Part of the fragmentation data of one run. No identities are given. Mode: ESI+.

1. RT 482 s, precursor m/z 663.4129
[663.4127, 100],[123.0408, 19],[131.0698, 15],[627.4025, 15],[137.0561, 15],[181.0839, 13],[197.0779, 11],[209.0799, 10],[661.4194, 9],[271.1216, 8],[627.9006, 8],[115.0746, 8],[89.0596, 7],[177.0888, 7],[144.0766, 7],[255.1180, 7],[403.1955, 7],[133.0853, 7]

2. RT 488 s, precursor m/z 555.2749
[123.0412, 100],[209.0780, 71],[193.0852, 61],[295.1155, 52],[295.1503, 50],[137.0576, 48],[237.1067, 46],[195.0987, 43],[267.1195, 43],[221.1141, 43],[197.0773, 42],[181.0823, 40],[309.1340, 39],[309.1692, 37],[323.1460, 36],[251.1276, 35],[163.0731, 34],[293.1373, 34]

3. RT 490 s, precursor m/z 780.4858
[780.4857, 100],[123.0425, 17],[744.9743, 11],[131.0701, 11],[744.4797, 10],[197.0778, 10],[181.0836, 10],[137.0568, 9],[209.0765, 8],[255.1217, 8],[211.0943, 7],[345.1514, 6],[195.0974, 6],[381.1896, 6],[253.1056, 6],[385.1827, 6],[271.1182, 6],[123.0806, 6]

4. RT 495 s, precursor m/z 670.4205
[670.4207, 100],[123.0412, 20],[634.4115, 18],[237.1113, 16],[137.0568, 15],[209.0784, 15],[123.0821, 15],[181.0806, 14],[197.0775, 13],[311.1450, 12],[295.1528, 11],[223.0954, 11],[341.1589, 11],[329.1563, 11],[131.0697, 10],[165.0526, 9],[369.1882, 9],[267.1197, 9]

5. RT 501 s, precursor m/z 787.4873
[787.4860, 100],[131.0695, 10],[209.0774, 9],[123.0400, 9],[751.4794, 9],[181.0817, 8],[751.9727, 7],[123.0784, 7],[195.0969, 7],[311.1378, 6],[415.1871, 6],[341.1555, 6],[329.1539, 6],[197.0735, 5],[409.2198, 5],[441.2075, 5],[443.2212, 5],[784.4357, 5]

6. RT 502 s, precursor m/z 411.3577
[175.1459, 100],[203.1770, 98],[109.0999, 98],[161.1305, 87],[133.0996, 82],[189.1622, 79],[147.1150, 75],[135.1149, 73],[95.0844, 70],[149.1306, 67],[121.0995, 66],[177.1621, 62],[119.0841, 58],[107.0841, 57],[123.1152, 55],[191.1778, 50],[163.1465, 47],[201.1613, 45]

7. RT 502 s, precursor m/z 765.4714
[765.4689, 100],[209.0751, 7],[729.9627, 7],[197.0743, 7],[131.0690, 6],[123.0406, 6],[237.1054, 6],[329.1519, 6],[255.1183, 5],[729.4672, 5],[137.0550, 4],[181.0816, 4],[223.0942, 4],[763.3892, 4],[295.1505, 4],[253.1019, 4],[267.1175, 4],[385.1776, 4]

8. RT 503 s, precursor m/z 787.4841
[787.4839, 100],[209.0746, 27],[197.0767, 22],[131.0694, 14],[137.0565, 14],[123.0388, 14],[181.0824, 13],[195.0970, 12],[237.1080, 11],[751.4777, 11],[255.1165, 11],[443.2192, 10],[427.2192, 9],[193.0800, 9],[251.1198, 9],[311.1400, 9],[279.1172, 9],[235.1305, 8]

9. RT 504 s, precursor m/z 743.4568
[743.4565, 100],[123.0405, 15],[197.0766, 10],[707.4412, 10],[131.0692, 9],[181.0821, 9],[137.0558, 8],[195.0962, 7],[707.9512, 7],[209.0764, 7],[223.0926, 7],[708.4432, 7],[255.1187, 6],[237.1075, 6],[369.1884, 5],[221.1105, 5],[193.0799, 5],[123.0785, 5]

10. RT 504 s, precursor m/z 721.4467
[721.4423, 100],[685.4319, 10],[123.0400, 10],[197.0761, 8],[255.1180, 7],[685.9376, 7],[209.0751, 7],[131.0692, 7],[329.1552, 7],[211.0911, 6],[157.1208, 5],[341.1532, 5],[181.0802, 5],[117.0884, 4],[123.0780, 4],[387.1947, 4],[719.4318, 4],[223.0895, 4]

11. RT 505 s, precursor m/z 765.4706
[765.4661, 100],[123.0410, 24],[197.0751, 19],[137.0564, 18],[403.1888, 18],[195.0962, 16],[385.1795, 13],[183.0582, 13],[181.0812, 13],[131.0679, 12],[237.1085, 11],[123.0786, 11],[269.1331, 11],[329.1553, 10],[341.1538, 10],[431.1835, 10],[209.0746, 10],[223.0925, 9]

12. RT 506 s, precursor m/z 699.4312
[699.4293, 100],[123.0384, 14],[209.0766, 11],[385.1772, 8],[255.1141, 8],[137.0537, 8],[341.1511, 8],[237.1067, 8],[663.4241, 8],[223.0914, 7],[197.0751, 7],[123.0788, 7],[267.1149, 6],[179.1030, 6],[663.9271, 6],[221.1114, 6],[397.1764, 6],[253.0998, 5]

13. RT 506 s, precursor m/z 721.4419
[721.4401, 100],[123.0398, 34],[197.0767, 21],[329.1520, 17],[255.1154, 17],[719.3728, 16],[137.0561, 15],[181.0810, 15],[251.1210, 15],[193.0809, 14],[719.1145, 14],[209.0773, 13],[685.4272, 11],[237.1052, 11],[123.0792, 11],[183.0601, 11],[295.1501, 11],[415.1869, 11]

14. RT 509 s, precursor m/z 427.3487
[165.0860, 100],[215.1749, 46],[237.1052, 36],[123.0773, 35],[201.1596, 31],[175.1447, 31],[133.0968, 30],[95.0840, 29],[189.1600, 29],[203.1750, 28],[121.0986, 26],[177.1593, 25],[409.3360, 25],[109.0997, 24],[123.0388, 24],[209.0745, 23],[425.2050, 23],[183.0602, 23]

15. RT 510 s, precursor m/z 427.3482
[165.0872, 100],[121.0984, 26],[201.1590, 25],[181.0792, 21],[163.1082, 21],[161.1281, 20],[205.1166, 19],[109.0985, 19],[189.1613, 17],[95.0837, 17],[191.1015, 17],[139.0730, 17],[133.0993, 16],[209.0744, 16],[159.1151, 15],[237.1028, 15],[151.0732, 15],[177.1611, 15]

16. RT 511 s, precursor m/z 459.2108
[165.0874, 100],[123.0383, 71],[255.1156, 48],[205.1186, 37],[197.0749, 34],[177.0864, 30],[137.0557, 28],[237.1060, 28],[181.0798, 26],[139.0701, 24],[97.0617, 23],[149.0945, 23],[123.0773, 23],[183.0584, 22],[113.0565, 21],[163.1086, 19],[209.0765, 19],[165.0458, 19]

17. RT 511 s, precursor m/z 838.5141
[838.5096, 100],[131.0675, 11],[123.0409, 9],[181.0801, 9],[255.1141, 8],[209.0743, 7],[195.0950, 7],[803.5057, 6],[802.4945, 6],[403.1862, 6],[223.0919, 6],[197.0764, 6],[271.1125, 6],[369.1796, 6],[237.1036, 5],[99.0424, 5],[179.1028, 5],[211.0861, 5]

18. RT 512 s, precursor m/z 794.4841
[794.4825, 100],[131.0674, 14],[758.4750, 9],[181.0803, 8],[197.0724, 6],[123.0399, 6],[255.1168, 6],[403.1835, 5],[329.1458, 5],[195.0952, 4],[267.1126, 4],[209.0729, 4],[758.9737, 4],[137.0537, 4],[341.1489, 4],[211.0906, 4],[117.0874, 4],[237.1065, 4]

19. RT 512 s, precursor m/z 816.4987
[816.4952, 100],[131.0669, 12],[123.0382, 8],[209.0744, 6],[137.0551, 6],[197.0726, 6],[195.0933, 6],[267.1141, 6],[780.4846, 6],[211.0880, 6],[181.0814, 6],[123.0779, 5],[780.9813, 5],[329.1519, 5],[499.2379, 5],[255.1147, 4],[295.1463, 4],[381.1807, 4]

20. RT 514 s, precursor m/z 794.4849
[794.4813, 100],[131.0670, 11],[123.0381, 10],[137.0553, 6],[209.0743, 6],[197.0740, 6],[255.1134, 5],[758.9745, 5],[181.0811, 4],[397.1743, 4],[758.4705, 4],[381.1783, 4],[267.1138, 4],[415.1777, 4],[251.1187, 3],[139.0706, 3],[223.0878, 3],[269.1289, 3]

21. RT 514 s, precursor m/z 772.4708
[772.4694, 100],[131.0665, 9],[123.0386, 9],[209.0741, 8],[255.1144, 7],[223.0878, 6],[736.9580, 5],[736.4573, 5],[237.1037, 5],[443.2169, 5],[195.0940, 5],[267.1153, 5],[181.0802, 4],[157.1180, 4],[137.0520, 4],[117.0895, 4],[329.1490, 4],[295.1464, 4]

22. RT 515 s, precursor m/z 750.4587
[750.4564, 100],[131.0680, 8],[209.0740, 8],[123.0384, 8],[714.4484, 6],[255.1145, 6],[123.0777, 6],[197.0744, 6],[137.0531, 6],[714.9450, 5],[181.0806, 5],[329.1480, 5],[211.0893, 4],[387.1837, 4],[237.1074, 4],[403.1835, 4],[369.1822, 4],[115.0718, 4]

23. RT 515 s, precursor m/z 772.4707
[772.4687, 100],[137.0533, 11],[131.0683, 11],[123.0385, 10],[197.0740, 8],[399.1908, 7],[255.1142, 7],[736.4611, 7],[181.0807, 7],[397.1769, 7],[211.0881, 6],[295.1451, 6],[415.1881, 6],[237.1050, 6],[267.1114, 6],[411.1905, 5],[351.1715, 5],[195.0968, 5]

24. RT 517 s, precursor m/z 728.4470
[728.4435, 100],[123.0376, 14],[209.0743, 13],[197.0730, 10],[195.0957, 9],[341.1472, 8],[251.1208, 8],[255.1157, 7],[121.0590, 7],[137.0562, 7],[181.0798, 7],[329.1474, 7],[369.1796, 7],[253.0977, 6],[692.4297, 6],[413.1671, 6],[237.1040, 6],[267.1156, 6]

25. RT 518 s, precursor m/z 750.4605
[750.4565, 100],[123.0388, 24],[197.0735, 19],[329.1480, 17],[255.1154, 16],[193.0786, 15],[209.0731, 13],[237.1030, 12],[235.1298, 11],[211.0879, 11],[181.0788, 10],[195.0966, 10],[311.1396, 10],[415.1764, 10],[295.1446, 10],[137.0539, 9],[385.1734, 9],[443.2112, 9]

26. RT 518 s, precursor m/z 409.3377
[161.1295, 100],[109.0994, 94],[175.1447, 87],[119.0834, 80],[121.0981, 75],[203.1740, 75],[95.0840, 73],[149.1290, 62],[133.0984, 54],[147.1140, 53],[189.1602, 52],[135.1147, 50],[107.0824, 42],[187.1440, 41],[201.1608, 35],[123.1143, 35],[123.0770, 34],[205.1556, 32]

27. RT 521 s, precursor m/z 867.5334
[867.5297, 100],[131.0671, 17],[181.0792, 7],[123.0393, 7],[137.0555, 6],[211.0890, 6],[255.1162, 6],[831.5265, 5],[864.2316, 5],[209.0741, 5],[197.0741, 5],[864.4861, 5],[461.2220, 4],[157.1183, 4],[195.0965, 4],[251.1207, 4],[237.1030, 4],[497.2238, 4]

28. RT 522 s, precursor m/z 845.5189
[845.5164, 100],[131.0675, 10],[123.0389, 8],[809.5154, 8],[195.0963, 5],[181.0807, 5],[123.0775, 5],[137.0559, 5],[197.0748, 5],[255.1147, 5],[209.0752, 5],[211.0908, 5],[810.0118, 4],[843.4106, 4],[842.4630, 4],[443.2245, 4],[117.0891, 3],[367.1668, 3]

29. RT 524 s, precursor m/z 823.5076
[823.5057, 100],[131.0675, 9],[123.0389, 7],[137.0542, 6],[788.0009, 5],[123.0790, 5],[223.0880, 5],[181.0795, 5],[820.2004, 5],[209.0747, 4],[197.0759, 4],[329.1494, 4],[255.1145, 4],[820.4530, 4],[788.4927, 4],[157.1199, 4],[267.1190, 3],[239.1222, 3]

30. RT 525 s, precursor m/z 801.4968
[801.4928, 100],[123.0400, 10],[131.0676, 8],[123.0781, 6],[798.4333, 6],[137.0557, 6],[181.0809, 5],[157.1201, 5],[765.4824, 4],[209.0748, 4],[255.1155, 4],[765.9855, 4],[117.0899, 4],[443.2159, 4],[341.1519, 4],[211.0916, 4],[237.1056, 4],[415.1840, 3]

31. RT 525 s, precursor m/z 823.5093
[823.5076, 100],[123.0396, 10],[209.0717, 10],[181.0809, 10],[820.6989, 8],[197.0755, 7],[131.0686, 7],[137.0542, 7],[255.1179, 7],[821.4452, 6],[403.1917, 6],[237.1026, 6],[819.9490, 5],[295.1468, 5],[820.2066, 5],[787.4917, 5],[443.2201, 5],[269.1326, 5]

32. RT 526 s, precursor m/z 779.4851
[779.4824, 100],[131.0676, 9],[195.0959, 7],[197.0752, 7],[157.1210, 6],[123.0385, 6],[209.0758, 5],[255.1166, 5],[181.0798, 5],[223.0885, 4],[743.9711, 4],[133.0834, 4],[743.4648, 4],[777.4073, 4],[115.0745, 3],[381.1857, 3],[179.0649, 3],[329.1491, 3]

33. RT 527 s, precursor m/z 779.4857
[779.4818, 100],[123.0398, 8],[197.0761, 6],[385.1792, 6],[131.0684, 6],[137.0546, 5],[181.0790, 5],[255.1175, 5],[776.4338, 5],[403.1883, 5],[387.1894, 5],[777.3920, 4],[193.0786, 4],[209.0755, 4],[329.1513, 4],[743.9684, 4],[179.0650, 4],[281.1311, 4]

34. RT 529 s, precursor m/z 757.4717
[757.4702, 100],[123.0395, 18],[137.0540, 14],[197.0751, 13],[255.1174, 12],[209.0763, 12],[295.1460, 9],[397.1792, 8],[181.0828, 8],[195.0966, 8],[455.2164, 8],[237.1053, 7],[399.1967, 7],[341.1516, 7],[329.1527, 7],[235.1273, 6],[437.2134, 6],[381.1855, 6]

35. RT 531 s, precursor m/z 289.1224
[289.1211, 100],[123.0789, 15],[151.1116, 10],[121.0996, 9],[105.0688, 8],[167.1049, 7],[169.0860, 6],[115.0729, 6],[95.0471, 5],[171.1179, 5],[99.0432, 5],[67.0523, 5],[107.0828, 5],[233.1526, 5],[174.1022, 4]

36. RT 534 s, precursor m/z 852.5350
[852.5317, 100],[131.0691, 12],[211.0902, 7],[123.0404, 7],[817.0193, 5],[816.5197, 5],[181.0821, 5],[255.1195, 5],[195.0991, 5],[461.2285, 5],[197.0781, 4],[267.1179, 4],[117.0908, 4],[253.1022, 4],[123.0789, 4],[137.0556, 4],[269.1324, 4],[157.1209, 3]

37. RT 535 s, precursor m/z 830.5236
[830.5205, 100],[131.0687, 10],[123.0405, 6],[181.0817, 5],[295.1501, 5],[157.1194, 5],[193.0827, 5],[795.0166, 5],[455.2193, 4],[209.0772, 4],[794.5142, 4],[253.1025, 4],[197.0759, 4],[137.0567, 4],[223.0914, 4],[415.1906, 4],[267.1160, 4],[443.2179, 3]

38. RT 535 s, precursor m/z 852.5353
[852.5341, 100],[123.0399, 8],[131.0687, 8],[816.5249, 7],[137.0552, 7],[255.1181, 6],[209.0757, 5],[195.0956, 5],[123.0792, 5],[267.1177, 5],[311.1459, 5],[197.0796, 5],[239.0866, 4],[295.1523, 4],[459.2177, 4],[461.2344, 4],[121.0612, 4],[415.1860, 4]

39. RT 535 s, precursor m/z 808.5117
[808.5063, 100],[131.0695, 11],[123.0401, 10],[209.0772, 7],[772.4935, 6],[117.0892, 6],[197.0750, 6],[772.9954, 6],[181.0828, 5],[237.1069, 5],[295.1487, 5],[403.1901, 5],[179.1046, 4],[255.1163, 4],[459.2159, 4],[251.1244, 4],[211.0951, 4],[123.0784, 4]

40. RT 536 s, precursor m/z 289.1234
[289.1220, 100],[123.0797, 14],[137.0944, 12],[121.0994, 10],[93.0693, 8],[113.0585, 8],[97.0623, 7],[287.0993, 7],[109.0643, 7],[91.0529, 7],[115.0767, 6],[109.1016, 6],[123.1163, 6],[131.0836, 6],[124.0859, 5],[169.0847, 5],[147.0796, 5],[130.0751, 5]

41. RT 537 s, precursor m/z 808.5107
[808.5085, 100],[772.4999, 8],[197.0760, 7],[181.0824, 7],[415.1903, 7],[209.0756, 7],[255.1188, 6],[123.0404, 6],[211.0906, 6],[195.0963, 6],[267.1180, 5],[131.0683, 5],[237.1098, 5],[223.0906, 5],[329.1546, 4],[157.1210, 4],[473.2300, 4],[397.1769, 4]

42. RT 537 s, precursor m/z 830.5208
[830.5194, 100],[123.0399, 18],[137.0557, 14],[197.0759, 11],[211.0915, 11],[209.0761, 9],[195.0968, 8],[267.1182, 8],[181.0810, 7],[131.0701, 7],[255.1153, 7],[455.2189, 7],[237.1105, 6],[251.1239, 6],[443.2199, 6],[415.1937, 5],[125.0947, 5],[295.1471, 5]

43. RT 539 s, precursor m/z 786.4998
[786.4946, 100],[123.0404, 13],[209.0774, 11],[195.0972, 11],[181.0804, 10],[137.0569, 10],[255.1178, 9],[197.0772, 8],[295.1499, 7],[329.1550, 7],[131.0695, 7],[381.1848, 6],[193.0811, 6],[237.1077, 6],[267.1160, 6],[427.1903, 6],[411.1990, 6],[97.0639, 6]

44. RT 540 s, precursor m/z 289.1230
[289.1237, 100],[123.0796, 14],[287.1045, 11],[121.0997, 10],[139.0721, 10],[109.0630, 10],[135.0798, 10],[187.1060, 7],[155.0698, 6],[97.0633, 6],[111.0783, 6],[83.0475, 5],[133.0980, 5],[119.0829, 5]

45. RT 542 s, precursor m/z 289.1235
[289.1222, 100],[123.0789, 12],[121.1009, 10],[153.0912, 6],[109.0623, 5],[135.0436, 5],[119.0853, 5],[111.0419, 5],[139.1105, 5],[145.0961, 5],[109.0971, 4],[95.0843, 4],[167.0702, 4]

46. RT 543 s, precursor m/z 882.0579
[882.0551, 100],[131.0684, 16],[197.0755, 10],[137.0579, 8],[879.5689, 6],[255.1178, 6],[223.0905, 5],[117.0900, 5],[123.0388, 5],[311.1422, 5],[403.1904, 5],[441.2020, 5],[237.1055, 5],[189.1109, 5],[181.0787, 4],[845.5349, 4],[455.2276, 4],[846.0531, 4]

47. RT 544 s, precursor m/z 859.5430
[859.5399, 100],[131.0676, 15],[123.0404, 10],[137.0557, 7],[223.0922, 6],[255.1169, 5],[117.0893, 5],[823.5298, 5],[181.0820, 5],[123.0796, 5],[179.1022, 4],[443.2186, 4],[209.0755, 4],[193.0819, 4],[329.1573, 4],[197.0791, 4],[471.2169, 4],[403.1913, 4]

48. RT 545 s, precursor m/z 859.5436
[859.5417, 100],[131.0687, 11],[195.0979, 7],[823.5255, 6],[255.1184, 5],[123.0404, 5],[157.1200, 4],[123.0789, 4],[209.0782, 4],[381.1910, 4],[181.0811, 4],[295.1479, 4],[197.0765, 3],[311.1407, 3],[253.1380, 3],[369.1859, 3],[193.0815, 3],[325.1565, 3]

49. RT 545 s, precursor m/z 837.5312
[837.5270, 100],[123.0402, 12],[131.0691, 11],[197.0752, 10],[181.0810, 7],[117.0888, 6],[137.0563, 5],[802.0231, 5],[385.1810, 5],[115.0739, 5],[801.5151, 4],[269.1344, 4],[123.0802, 4],[209.0768, 4],[329.1559, 4],[415.1985, 4],[237.1038, 4],[835.4605, 4]

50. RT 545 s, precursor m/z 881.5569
[881.5521, 100],[197.0749, 11],[255.1177, 9],[237.1084, 9],[209.0764, 9],[131.0686, 8],[123.0785, 8],[123.0414, 7],[223.0923, 7],[137.0550, 7],[195.0968, 7],[193.0795, 5],[283.1109, 5],[879.4735, 5],[153.0898, 5],[181.0829, 5],[271.1143, 5],[879.5722, 5]

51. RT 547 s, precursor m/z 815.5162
[815.5139, 100],[123.0401, 12],[137.0560, 11],[197.0769, 10],[211.0919, 8],[117.0892, 8],[255.1168, 7],[131.0688, 7],[209.0762, 7],[399.1926, 7],[237.1057, 6],[223.0919, 6],[779.4988, 6],[195.0959, 6],[323.1463, 6],[311.1419, 6],[253.1008, 6],[455.2241, 5]

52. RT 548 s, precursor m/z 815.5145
[815.5120, 100],[123.0402, 10],[209.0762, 9],[237.1069, 8],[181.0822, 8],[195.0972, 7],[157.1191, 7],[197.0771, 6],[137.0586, 6],[211.0917, 6],[255.1161, 6],[223.0896, 5],[267.1194, 5],[253.1013, 5],[131.0693, 5],[455.2209, 5],[403.1864, 5],[399.1915, 4]

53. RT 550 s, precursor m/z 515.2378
[123.0395, 100],[197.0747, 61],[255.1164, 51],[181.0813, 49],[209.0756, 49],[123.0780, 40],[137.0567, 35],[267.1161, 34],[195.0968, 28],[179.0655, 27],[183.0614, 25],[179.1031, 25],[235.1268, 24],[271.1091, 23],[513.2603, 23],[211.0879, 21],[223.0911, 21],[97.0627, 21]

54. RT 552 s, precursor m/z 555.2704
[123.0398, 100],[181.0798, 62],[552.6299, 43],[123.0787, 41],[295.1474, 38],[237.1089, 38],[311.1431, 34],[209.0749, 33],[267.1161, 31],[255.1150, 31],[195.0952, 29],[221.1119, 28],[329.1517, 25],[137.0568, 24],[309.1629, 22],[309.1254, 21],[223.0917, 21],[235.1311, 21]

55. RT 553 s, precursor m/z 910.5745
[910.5723, 100],[131.0688, 14],[123.0397, 11],[197.0783, 9],[255.1169, 7],[267.1195, 7],[181.0834, 7],[137.0580, 6],[123.0784, 6],[211.0922, 5],[237.1063, 5],[489.2242, 5],[223.0906, 4],[209.0752, 4],[193.0802, 4],[117.0905, 4],[875.0641, 4],[157.1187, 4]

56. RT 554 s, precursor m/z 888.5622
[888.5623, 100],[131.0687, 14],[886.5015, 8],[137.0553, 8],[123.0395, 7],[237.1070, 7],[117.0899, 7],[853.0573, 6],[197.0767, 5],[209.0778, 5],[886.7403, 5],[455.2209, 5],[123.0787, 5],[181.0832, 5],[341.1554, 4],[255.1189, 4],[97.0637, 4],[443.2230, 4]

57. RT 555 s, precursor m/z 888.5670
[888.5626, 100],[131.0700, 11],[123.0396, 10],[209.0804, 8],[223.0913, 8],[197.0780, 7],[181.0813, 7],[137.0565, 7],[195.0980, 6],[117.0904, 6],[255.1197, 6],[269.1372, 6],[295.1502, 5],[455.2214, 5],[443.2190, 4],[139.0755, 4],[211.0929, 4],[207.0994, 4]

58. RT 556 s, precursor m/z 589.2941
[301.1534, 100],[302.1563, 25],[123.0413, 11],[329.1560, 11],[255.1211, 8],[197.0777, 7],[587.4622, 7],[181.0838, 6],[195.0977, 5],[251.1219, 5],[209.0773, 5],[123.0790, 5],[311.1430, 4],[587.4209, 4],[237.1083, 4],[587.2913, 4],[193.0835, 4],[137.0557, 3]

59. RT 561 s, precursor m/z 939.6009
[939.5972, 100],[131.0688, 20],[137.0560, 9],[237.1088, 7],[175.1319, 7],[197.0768, 6],[103.0738, 5],[903.5820, 5],[255.1183, 5],[123.0398, 5],[904.0864, 5],[181.0839, 4],[117.0890, 4],[209.0786, 4],[235.1307, 4],[195.0970, 4],[189.1115, 4],[904.5913, 4]

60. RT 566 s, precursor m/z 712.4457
[712.4471, 100],[131.0687, 24],[137.0569, 20],[123.0403, 17],[688.1031, 17],[195.0968, 16],[688.7665, 16],[237.1083, 15],[209.0770, 15],[193.0825, 14],[255.1181, 14],[197.0760, 14],[341.1549, 14],[369.1833, 14],[397.1797, 13],[295.1465, 13],[403.1897, 12],[381.1809, 12]

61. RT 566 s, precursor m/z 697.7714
[697.7688, 100],[131.0691, 21],[209.0759, 19],[123.0398, 19],[673.4269, 18],[673.7586, 13],[255.1176, 12],[181.0831, 12],[137.0552, 11],[341.1563, 11],[195.0971, 10],[267.1177, 10],[197.0755, 9],[674.4261, 9],[193.0811, 9],[123.0804, 8],[237.1075, 8],[117.0896, 8]

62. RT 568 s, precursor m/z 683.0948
[683.0908, 100],[131.0682, 23],[123.0409, 21],[659.0847, 19],[209.0755, 18],[137.0551, 18],[197.0760, 16],[329.1537, 14],[195.0967, 13],[658.7518, 12],[369.1859, 12],[267.1155, 11],[181.0816, 11],[183.0607, 11],[341.1524, 10],[237.1077, 10],[179.1035, 9],[235.1276, 9]

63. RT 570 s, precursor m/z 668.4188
[668.4153, 100],[123.0396, 41],[644.0703, 19],[181.0822, 18],[293.1335, 17],[644.4075, 16],[209.0756, 16],[644.7464, 15],[197.0764, 15],[323.1430, 14],[295.1508, 14],[255.1197, 13],[307.1461, 13],[137.0550, 13],[193.0804, 12],[223.0926, 12],[329.1529, 12],[311.1442, 11]

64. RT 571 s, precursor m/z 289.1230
[289.1230, 100],[109.0637, 13],[123.0786, 10],[153.0504, 7],[97.0645, 5],[149.0953, 5],[159.1149, 5],[111.0790, 5],[119.0830, 5],[107.0854, 4],[105.0694, 4],[95.0846, 4],[169.0833, 4],[93.0708, 4],[153.0911, 4],[139.0703, 4],[121.0994, 4],[163.1083, 4]

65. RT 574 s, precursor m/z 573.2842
[255.1183, 100],[571.4651, 90],[329.1558, 86],[123.0402, 82],[197.0768, 71],[181.0822, 67],[195.0994, 59],[137.0554, 47],[209.0788, 47],[295.1505, 42],[311.1446, 39],[325.1603, 38],[571.3022, 38],[183.0625, 37],[313.1591, 35],[253.1385, 34],[573.2856, 33],[193.0818, 33]

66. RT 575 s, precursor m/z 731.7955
[731.7906, 100],[237.1082, 23],[123.0413, 22],[137.0553, 22],[209.0775, 21],[131.0689, 21],[707.4482, 20],[329.1540, 19],[255.1188, 17],[181.0843, 16],[403.1920, 15],[197.0764, 15],[385.1779, 15],[117.0888, 15],[195.0980, 14],[707.7810, 14],[387.1962, 13],[175.1301, 13]

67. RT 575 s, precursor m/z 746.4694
[746.4672, 100],[123.0406, 31],[209.0782, 22],[385.1808, 22],[181.0829, 21],[329.1541, 20],[137.0574, 19],[255.1202, 18],[722.4594, 18],[195.0986, 17],[237.1079, 17],[131.0710, 17],[197.0783, 15],[387.1979, 14],[123.0788, 13],[175.1302, 13],[367.1703, 12],[722.7943, 12]

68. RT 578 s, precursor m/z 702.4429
[702.4412, 100],[123.0408, 27],[678.4374, 26],[131.0685, 25],[255.1180, 19],[197.0757, 18],[137.0559, 18],[329.1544, 17],[117.0898, 17],[209.0771, 16],[678.0990, 16],[341.1550, 14],[181.0816, 13],[267.1172, 13],[237.1065, 12],[387.1956, 12],[195.0981, 12],[223.0922, 12]

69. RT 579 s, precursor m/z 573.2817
[123.0405, 100],[571.4636, 72],[329.1545, 71],[181.0816, 61],[255.1174, 53],[195.0974, 49],[253.1400, 44],[197.0766, 43],[237.1070, 43],[295.1465, 38],[313.1603, 33],[211.0915, 32],[137.0564, 31],[183.0609, 31],[253.1016, 30],[571.2663, 29],[267.1163, 28],[311.1458, 28]

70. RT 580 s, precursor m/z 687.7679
[687.7650, 100],[329.1539, 39],[123.0403, 26],[181.0813, 26],[255.1193, 26],[209.0777, 24],[381.1852, 22],[385.1801, 20],[131.0683, 19],[197.0762, 18],[311.1452, 18],[211.0901, 17],[369.1871, 16],[195.0978, 15],[325.1613, 15],[137.0557, 15],[664.0930, 15],[295.1479, 15]

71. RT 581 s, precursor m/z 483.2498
[123.0398, 100],[237.1092, 68],[483.2545, 56],[193.0819, 55],[181.0819, 49],[95.0837, 45],[197.0780, 42],[251.1267, 41],[123.0794, 39],[209.0776, 37],[235.1249, 37],[223.0945, 35],[124.0840, 34],[109.0993, 34],[295.1504, 34],[179.0664, 33],[267.1151, 33],[239.0888, 33]

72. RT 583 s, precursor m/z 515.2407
[123.0409, 100],[237.1070, 80],[255.1172, 69],[181.0827, 59],[197.0749, 55],[209.0763, 52],[267.1151, 42],[195.0992, 40],[123.0785, 40],[137.0561, 35],[193.0812, 34],[183.0602, 33],[513.2529, 32],[179.0658, 29],[179.1018, 28],[253.1012, 28],[137.0949, 27],[251.1218, 27]

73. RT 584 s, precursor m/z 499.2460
[123.0406, 100],[237.1078, 58],[181.0828, 43],[209.0760, 38],[255.1176, 38],[137.0569, 28],[295.1474, 26],[309.1647, 26],[235.1264, 26],[179.0643, 26],[251.1255, 26],[253.1023, 25],[267.1190, 23],[195.0966, 23],[499.2506, 23],[123.0788, 23],[179.1015, 22],[139.0734, 21]

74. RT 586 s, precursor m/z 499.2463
[123.0406, 100],[181.0824, 61],[195.0999, 54],[255.1207, 50],[123.0789, 46],[137.0566, 45],[223.0928, 40],[237.1076, 36],[209.0764, 34],[295.1485, 32],[499.2538, 30],[179.0666, 28],[197.0763, 26],[177.0883, 25],[235.1284, 25],[251.1227, 24],[497.2664, 24],[253.0997, 23]

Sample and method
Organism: Homo sapiens
MS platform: maXis
Extract: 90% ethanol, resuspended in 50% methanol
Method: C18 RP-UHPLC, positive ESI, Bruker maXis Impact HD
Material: feces (swab extract)
Study: feeding study
MassIVE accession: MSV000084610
